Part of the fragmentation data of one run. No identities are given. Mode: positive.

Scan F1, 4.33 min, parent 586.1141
top (over 60%)	156.0116 / 271.0321
mid (5 to 25%)	108.0448
low (up to 5%)	92.0501

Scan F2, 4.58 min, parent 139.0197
top (over 60%)	56.9657 / 107.0005 / 116.0058
high (25 to 60%)	79.0220
mid (5 to 25%)	76.9990 / 86.0042 / 97.9917 / 97.9955 / 125.0107
low (up to 5%)	95.0095

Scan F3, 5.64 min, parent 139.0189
top (over 60%)	56.9657 / 116.0057
high (25 to 60%)	79.0220 / 107.0005
mid (5 to 25%)	76.9990 / 86.0042 / 97.9954
low (up to 5%)	97.9916 / 125.0108

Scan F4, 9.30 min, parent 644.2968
top (over 60%)	268.0970
high (25 to 60%)	300.1233
mid (5 to 25%)	286.1075

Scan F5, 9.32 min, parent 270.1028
top (over 60%)	270.1030
mid (5 to 25%)	214.1138
low (up to 5%)	184.1127 / 212.1079 / 213.1104

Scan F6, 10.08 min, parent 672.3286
top (over 60%)	268.0971
high (25 to 60%)	314.1390
mid (5 to 25%)	286.1077

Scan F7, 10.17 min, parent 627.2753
top (over 60%)	268.0970
high (25 to 60%)	286.1085
mid (5 to 25%)	91.8855 / 91.8904 / 282.0625 / 314.1386 / 325.2243 / 330.2989
low (up to 5%)	61.9259

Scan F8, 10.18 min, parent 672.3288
top (over 60%)	268.0971
high (25 to 60%)	286.1076 / 314.1389

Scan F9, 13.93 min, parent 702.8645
top (over 60%)	90.9773 / 158.9644 / 226.9518
mid (5 to 25%)	91.8896 / 362.9273

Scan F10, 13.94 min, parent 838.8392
top (over 60%)	226.9518
high (25 to 60%)	90.9773 / 158.9644
mid (5 to 25%)	362.9279
low (up to 5%)	430.9131

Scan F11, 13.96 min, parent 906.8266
top (over 60%)	226.9519
high (25 to 60%)	90.9773 / 158.9644
mid (5 to 25%)	362.9269

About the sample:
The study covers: Bacteroides thetaiotaomicron VPI-5482, Bacteroides vulgatus ATCC 8482, Akkermansia muciniphila ATCC BAA-835
MS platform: Q Exactive
Method: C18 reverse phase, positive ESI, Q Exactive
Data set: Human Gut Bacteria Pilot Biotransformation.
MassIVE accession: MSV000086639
